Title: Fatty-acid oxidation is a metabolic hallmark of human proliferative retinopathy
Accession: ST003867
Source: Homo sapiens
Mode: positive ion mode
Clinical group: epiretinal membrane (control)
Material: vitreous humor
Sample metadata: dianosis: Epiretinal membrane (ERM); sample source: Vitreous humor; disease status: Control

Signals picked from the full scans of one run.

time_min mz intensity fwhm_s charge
4.71 246.908 2.4e5 2 -
4.71 281.030 2.2e5 4 -
4.71 214.085 1.9e5 13 -
4.71 302.071 1.8e5 18 -
4.71 386.147 1.8e5 4 -
4.71 318.119 1.8e5 3 -
4.71 244.911 1.6e5 2 -
4.71 215.083 1.5e5 2 -
4.71 159.011 1.4e5 4 -
4.71 87.044 1.4e5 66 -
4.71 132.995 1.1e5 3 -
4.71 177.021 9.7e4 3 -
4.71 438.127 9.7e4 3 -
4.71 115.039 9.1e4 10 -
4.71 262.038 8.4e4 3 -
4.71 264.053 7.2e4 4 -
4.71 213.960 7.2e4 2 -
4.71 278.072 6.3e4 4 -
4.71 234.837 6.3e4 2 -
4.71 301.075 4.8e4 19 -
4.72 223.988 9.6e5 80 1
4.72 163.060 4.3e5 15 -
4.72 182.962 3.0e5 8 -
4.72 311.968 2.3e5 3 -
4.72 200.972 1.7e5 82 -
4.72 123.080 1.2e5 75 -
4.72 126.055 1.0e5 20 -
4.72 449.149 9.6e4 3 -
4.72 224.988 9.6e4 8 -
4.72 466.176 8.9e4 2 -
4.72 77.039 8.6e4 8 -
4.72 190.015 6.5e4 2 -
4.72 221.994 6.3e4 2 -
4.72 71.049 5.9e4 25 -
4.72 181.069 9.5e5 3 1
4.72 354.944 3.8e5 3 -
4.72 356.941 3.7e5 3 -
4.72 358.939 1.4e5 2 -
4.72 320.965 9.5e4 2 -
4.72 211.997 8.9e4 2 -
4.72 344.965 6.2e4 2 -
4.72 267.978 4.8e4 6 -
4.73 306.991 2.6e5 7 -
4.73 359.900 1.1e5 6 -
4.73 318.968 1.1e5 2 -
4.73 173.081 9.7e4 66 -
4.73 323.923 9.7e4 9 -
4.73 102.128 8.2e4 28 -
4.73 180.069 7.3e4 5 -
4.73 139.039 7.0e4 23 -
4.73 342.968 5.6e4 4 -
4.73 363.894 4.9e4 7 -
4.73 144.138 4.6e4 4 -
4.74 160.023 3.1e5 96 -
4.74 181.073 1.3e5 4 -
4.74 187.060 7.4e4 20 -
4.74 214.101 7.1e4 3 -
4.74 383.879 6.7e4 5 -
4.74 309.217 4.9e4 4 -
4.75 77.039 1.1e5 5 -
4.75 167.070 1.0e5 31 -
4.75 156.042 9.0e4 14 -
4.75 325.920 7.3e4 7 -
4.75 287.946 6.4e4 9 -
4.75 331.106 5.9e4 5 -
4.75 213.077 4.9e4 45 -
4.76 182.081 6.0e5 5 1
4.76 164.071 4.4e5 5 -
4.76 214.084 2.5e5 8 -
4.76 127.075 7.4e4 4 -
4.76 381.882 7.2e4 6 -
4.76 453.167 6.5e4 9 -
4.76 221.153 6.1e4 49 -
4.76 169.967 6.0e4 14 -
4.76 328.973 5.7e4 10 -
4.76 159.026 5.1e4 5 -
4.76 185.154 4.6e4 13 -
4.76 196.061 4.6e4 6 -
4.77 202.048 1.2e5 4 -
4.77 345.905 7.3e4 9 -
4.77 152.071 5.9e4 9 -
4.77 347.902 5.1e4 7 -
4.78 243.134 1.1e5 9 -
4.78 169.050 1.0e5 22 -
4.78 95.049 7.0e4 42 -
4.78 271.014 5.0e4 12 -
4.79 104.107 1.6e5 39 -
4.79 317.020 1.2e5 13 -
4.79 123.044 6.6e4 19 -
4.79 746.563 6.0e4 21 1
4.79 228.105 4.7e4 51 -
4.79 161.096 1.2e5 79 -
4.79 140.068 1.1e5 11 -
4.79 153.127 8.0e4 42 -
4.79 203.047 7.0e4 6 -
4.80 221.063 1.6e5 11 -
4.80 127.112 8.3e4 36 -
4.80 191.999 6.3e4 12 -
4.80 98.984 4.8e4 6 -
4.80 114.055 4.7e4 19 -
4.81 415.212 4.8e5 2 -
4.81 294.003 2.9e5 2 -
4.81 204.087 2.4e5 19 -
4.81 154.966 1.3e5 2 -
4.81 195.993 1.1e5 2 -
4.81 233.982 1.0e5 2 -
4.81 437.194 1.0e5 10 1
4.82 101.060 1.8e5 71 -
4.83 127.039 8.7e5 9 -
4.83 125.964 1.0e5 9 -
4.83 433.154 8.4e4 3 -
4.83 219.027 8.0e4 11 -
4.83 276.993 5.5e4 12 -
4.83 302.009 5.4e4 7 -
4.83 350.030 5.1e4 9 -
4.83 214.446 4.7e4 103 -
4.84 212.074 4.1e5 143 -
4.84 410.051 3.0e5 10 -
4.84 195.102 2.6e5 38 1
4.84 391.102 1.7e5 12 -
4.84 170.027 1.6e5 120 -
4.84 290.009 1.5e5 10 -
4.84 121.065 9.3e4 39 -
4.84 142.996 8.9e4 61 -
4.84 200.044 7.6e4 8 -
4.84 372.012 6.4e4 11 -
4.84 454.015 6.3e4 13 -
4.84 283.104 5.5e4 5 -
4.85 244.079 4.7e5 10 1
4.85 275.993 4.6e5 13 -
4.85 151.062 3.9e5 6 -
4.85 229.988 2.9e5 13 -
4.85 165.983 2.7e5 13 -
4.85 383.116 2.7e5 8 1
4.85 365.106 2.5e5 17 -
4.85 215.089 2.1e5 84 -
4.85 432.033 1.4e5 10 -
4.85 178.991 1.0e5 17 -
4.85 199.054 8.2e4 40 -
4.85 166.991 6.9e4 12 -
4.86 281.030 1.3e5 10 -
4.86 77.039 1.2e5 4 -
4.86 84.044 1.9e5 50 -
4.86 217.089 1.6e5 93 -
4.86 98.512 5.6e4 6 -
4.86 627.535 4.6e4 4 -
4.87 311.991 5.2e4 10 -
4.87 320.020 5.1e4 8 -
4.87 312.041 5.0e4 12 -
4.88 239.149 9.7e5 10 1
4.88 215.087 1.1e5 44 -
4.88 203.057 8.1e4 6 -
4.88 129.091 6.3e4 64 -
4.89 123.092 6.7e5 17 1
4.89 79.021 4.5e5 11 -
4.89 256.176 8.3e4 10 -
4.89 281.113 6.7e4 10 -
4.89 157.086 5.6e4 87 -
4.90 138.043 2.0e5 5 -
4.90 265.023 6.6e4 15 -
4.90 435.170 5.3e4 2 -
4.90 343.981 5.2e4 7 -
4.91 223.081 1.0e5 15 -
4.91 105.034 7.2e4 32 -
4.91 171.102 5.7e4 9 -
4.91 157.122 5.4e4 69 -
4.91 177.112 5.0e4 17 -
4.92 160.097 3.3e5 6 1
4.92 77.039 1.1e5 3 -
4.92 143.107 8.5e4 94 -
4.92 215.016 7.5e4 6 -
4.92 165.114 6.0e4 4 -
4.92 297.975 4.8e4 6 -
4.93 269.088 2.6e5 7 1
4.93 142.086 8.5e4 7 -
4.93 85.065 6.3e4 58 -
4.93 264.077 1.5e5 10 1
4.94 259.104 1.9e5 6 -
4.94 182.104 4.8e4 3 -
4.94 277.090 4.6e4 6 -
4.95 307.026 1.0e5 5 -
4.95 307.044 8.3e4 6 -
4.96 77.039 1.2e5 8 -
4.96 120.066 5.6e4 18 -
4.96 214.102 4.6e4 21 -
4.97 123.092 7.0e5 24 -
4.97 233.063 1.5e5 6 -
4.97 281.086 1.2e5 4 -
4.97 127.061 6.4e4 6 -
4.98 199.108 1.2e5 5 -
4.98 127.075 8.0e4 10 -
4.98 279.048 5.0e4 8 -
4.99 149.023 7.6e5 99 -
4.99 214.084 2.1e5 5 -
4.99 399.347 7.0e4 197 -
4.99 185.092 6.6e4 6 -
5.00 449.149 4.4e5 4 1
5.00 214.095 2.4e5 52 -
5.00 466.176 1.4e5 4 1
5.00 173.081 1.0e5 5 -
5.00 494.207 7.9e4 3 -
5.00 471.131 5.4e4 3 -
5.00 159.030 4.3e5 59 -
5.00 175.058 5.9e4 4 -
5.00 158.031 5.0e4 3 -
5.02 236.998 5.0e4 38 -
5.04 110.020 8.8e5 2 -
5.04 146.980 8.7e5 36 -
5.04 172.956 6.6e5 2 -
5.04 141.959 6.4e5 2 -
5.04 98.512 6.0e5 2 -
5.04 113.964 1.7e5 3 -
5.04 184.986 1.4e5 2 -
5.04 154.990 1.3e5 2 -
5.04 138.995 1.3e5 2 -
5.04 139.988 8.3e4 2 -
5.04 171.102 5.9e4 7 -
5.04 461.364 4.7e4 4 -
5.05 198.097 4.5e5 2 -
5.05 85.028 4.2e5 2 -
5.05 145.050 3.7e5 2 -
5.05 313.085 3.4e5 6 1
5.05 130.050 2.5e5 2 -
5.05 127.039 2.3e5 2 -
5.05 97.028 2.2e5 2 -
5.05 147.076 1.8e5 3 -
5.05 111.020 1.4e5 2 -
5.05 230.085 1.2e5 6 -
5.05 123.080 8.4e4 62 -
5.05 77.038 7.4e4 4 -
5.05 109.028 7.3e4 3 -
5.05 187.060 6.9e4 3 -
5.05 152.071 4.7e4 10 -
5.06 192.105 4.8e4 5 -
5.07 214.084 2.1e5 12 -
5.07 268.104 2.0e5 6 1
5.07 127.075 5.2e4 3 -
5.07 365.963 4.9e4 28 -
5.08 77.039 1.0e5 6 -
5.08 326.709 5.6e4 13 -
5.10 136.039 4.6e5 5 1
5.10 154.050 3.7e5 5 1
5.10 227.150 1.0e5 4 -
5.10 426.324 7.3e4 19 -
5.10 177.066 6.7e4 5 -
5.10 482.829 5.4e4 7 -
5.11 175.048 2.8e5 5 -
5.12 447.347 5.3e4 16 -
5.13 84.064 1.1e5 74 -
5.13 165.114 5.5e4 13 -
5.13 496.223 1.2e5 3 1
5.13 166.072 7.1e4 5 -
5.13 395.102 6.3e4 3 -
5.13 298.115 6.2e4 6 -
5.13 473.147 5.8e4 4 -
5.14 217.107 7.0e5 44 -
5.14 451.165 4.0e5 4 1
5.14 158.024 4.6e4 5 -
5.15 257.074 3.7e5 7 1
5.16 77.038 6.3e4 2 -
5.18 114.091 8.4e5 28 -
5.18 109.032 2.2e5 5 -
5.19 214.084 1.9e5 7 -
5.19 127.075 7.1e4 17 -
5.19 419.316 6.4e4 31 2
5.19 158.024 5.0e4 9 -
5.20 182.985 9.2e5 2 -
5.20 141.959 5.5e5 2 -
5.20 233.063 1.7e5 9 -
5.20 138.995 1.0e5 3 -
5.20 139.988 6.1e4 3 -
5.20 159.969 5.8e4 6 -
5.20 110.020 3.6e5 2 -
5.20 172.956 2.7e5 2 -
5.20 98.512 2.6e5 2 -
5.20 113.964 9.8e4 3 -
5.20 154.990 5.3e4 3 -
5.20 171.102 4.6e4 10 -
5.21 227.175 2.8e5 5 1
5.22 483.377 8.9e4 4 2
5.24 448.338 8.9e4 11 -
5.25 125.071 7.8e4 35 -
5.25 271.093 7.1e4 5 -
5.28 214.084 2.0e5 3 -
5.28 257.113 1.8e5 6 -
5.29 149.023 7.4e5 8 -
5.29 451.165 6.6e5 4 1
5.29 217.107 6.3e5 5 -
5.29 283.175 5.4e5 28 1
5.29 300.202 3.4e5 28 -
5.29 128.071 2.8e5 5 1
5.29 145.097 1.7e5 5 -
5.29 111.044 1.3e5 6 -
5.29 496.223 1.2e5 3 1
5.29 473.147 8.8e4 3 -
5.29 190.050 6.4e4 4 -
5.29 469.361 6.3e4 7 2
5.30 166.072 1.6e5 6 -
5.30 167.079 5.7e4 4 -
5.30 188.054 4.8e4 4 -
5.32 77.039 8.9e4 5 -
5.32 237.054 4.8e4 4 -
5.34 136.076 1.0e5 5 -
5.35 181.072 1.6e5 5 -
5.35 110.020 1.2e5 3 -
5.35 221.064 1.1e5 6 -
5.35 178.090 8.1e4 4 -
5.35 157.072 4.9e4 4 -
5.36 100.112 3.4e5 7 -
5.36 199.083 1.2e5 5 -
5.36 250.178 6.3e4 20 -
5.36 196.865 4.8e4 18 -
5.37 114.091 8.3e5 5 -
5.38 139.042 7.4e4 5 -
5.39 550.629 9.2e5 5 1
5.39 214.084 3.1e5 8 -
5.39 505.390 1.1e5 5 2
5.39 158.024 6.3e4 6 -
5.40 100.112 7.0e5 2 1
5.40 181.053 3.8e5 6 -
5.40 272.233 1.9e5 4 -
5.40 453.344 1.2e5 4 -
5.40 163.042 1.0e5 6 -
5.40 300.265 6.1e4 5 -
5.40 371.101 5.1e4 6 -
5.40 250.188 4.8e4 26 -
5.40 441.329 4.7e4 3 -
5.41 228.173 7.9e5 5 1
5.41 522.597 3.1e5 5 1
5.41 203.035 2.0e5 6 -
5.41 142.004 1.6e5 84 -
5.41 227.565 1.6e5 4 -
5.41 226.789 9.2e4 4 -
5.41 226.785 5.4e4 4 -
5.41 100.076 5.1e5 4 -
5.41 265.131 1.8e5 5 -
5.41 475.326 1.4e5 3 1
5.41 225.521 5.1e4 3 -
5.41 419.316 4.7e4 2 -
5.42 138.055 9.7e4 12 -
5.42 77.039 9.5e4 5 -
5.42 127.075 6.6e4 35 -
5.42 334.112 6.3e4 3 -
5.42 185.117 4.7e4 13 -
5.43 162.076 1.6e5 4 -
5.43 312.130 8.2e4 5 -
5.43 147.076 5.6e4 3 -
5.44 494.566 8.8e4 5 1
5.44 445.120 8.3e4 54 -
5.44 207.073 7.2e4 10 -
5.44 470.351 6.7e4 17 2
5.44 234.134 5.9e4 41 -
5.44 280.163 5.7e4 9 -
5.45 152.071 4.3e5 2 -
5.45 155.054 3.0e5 5 -
5.45 189.095 5.0e4 10 -
5.46 186.076 1.6e5 9 -
5.46 120.056 5.3e4 43 -
5.47 204.087 2.7e5 10 1
5.47 222.097 1.2e5 8 -
5.47 226.082 8.9e4 5 -
5.47 282.222 5.1e4 54 -
5.47 112.051 4.8e4 4 -
5.48 126.055 6.4e4 8 -
5.48 248.064 6.2e4 4 -
5.48 267.155 4.7e4 9 -
5.48 152.057 1.6e5 4 -
5.48 491.374 8.4e4 17 2
5.49 244.079 7.9e5 10 1
5.49 214.085 1.8e5 18 -
5.49 174.039 1.2e5 5 -
5.49 260.053 8.1e4 7 -
5.49 205.063 4.6e4 7 -
5.50 206.072 3.6e5 11 -
5.50 168.066 4.6e4 7 -
5.51 183.113 8.9e4 4 -
5.52 192.024 4.9e4 7 -
5.54 158.097 1.6e5 7 1
5.54 376.267 1.1e5 8 -
5.54 173.081 1.0e5 32 -
5.55 335.095 5.1e5 9 1
5.55 351.069 5.0e4 8 -
5.55 527.403 1.2e5 4 2
5.56 114.091 7.8e5 41 -
5.56 149.023 6.7e5 14 -
5.56 217.107 6.6e5 43 -
5.56 364.122 1.6e5 5 -
5.57 375.166 8.2e4 11 -
5.57 185.117 5.0e4 8 -
5.58 110.020 3.0e5 2 -
5.58 98.512 2.2e5 2 -
5.59 366.059 9.8e4 9 -
5.60 372.067 3.0e5 9 1
5.60 110.060 1.1e5 15 -
5.60 136.062 8.7e4 5 -
5.60 430.026 8.0e4 9 -
5.60 430.389 5.1e4 4 -
5.60 401.192 4.6e4 9 -
5.61 372.140 1.0e5 10 -
5.61 77.038 5.4e4 3 -
